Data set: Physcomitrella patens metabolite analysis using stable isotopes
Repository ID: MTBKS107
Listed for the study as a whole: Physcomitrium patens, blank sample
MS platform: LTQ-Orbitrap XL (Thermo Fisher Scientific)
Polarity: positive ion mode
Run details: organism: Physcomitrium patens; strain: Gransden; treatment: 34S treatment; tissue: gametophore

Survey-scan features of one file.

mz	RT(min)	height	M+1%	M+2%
412.243	22.37	2.7e4	-	-
377.157	22.37	1.8e4	-	-
374.145	22.40	4.8e4	-	-
485.088	22.40	3.8e4	17	31
490.229	22.40	2.7e4	-	-
436.182	22.40	2.3e4	-	-
212.165	22.44	3.6e4	-	-
416.373	22.44	1.9e4	-	-
722.304	22.52	7.3e4	43	-
518.260	22.52	3.7e4	34	-
822.320	22.52	3.5e4	-	-
483.223	22.52	2.7e4	-	-
386.015	22.52	2.4e4	-	-
225.060	22.56	2.3e4	-	-
489.197	22.56	2.1e4	-	-
421.171	22.56	2.1e4	-	-
393.176	22.60	1.2e5	16	-
438.197	22.60	1.1e5	19	-
410.202	22.60	7.6e4	20	-
380.181	22.60	6.4e4	-	-
403.160	22.60	4.9e4	-	-
475.218	22.60	4.4e4	-	-
605.261	22.60	4.1e4	35	-
145.122	22.60	3.6e4	-	-
492.244	22.60	2.2e4	-	-
379.188	22.64	3.2e4	-	-
311.124	22.64	1.7e4	-	-
231.050	22.68	7.4e4	-	-
445.171	22.68	6.6e4	23	-
249.061	22.68	5.3e4	9	-
462.197	22.68	4.9e4	-	-
490.229	22.68	4.1e4	19	-
460.172	22.68	3.6e4	-	-
417.173	22.68	3.3e4	-	-
364.223	22.68	2.7e4	-	-
806.402	22.68	2.1e4	-	-
450.114	22.68	2.1e4	-	-
199.180	22.72	4.0e4	-	-
816.664	22.72	3.2e4	-	-
816.915	22.72	2.8e4	-	-
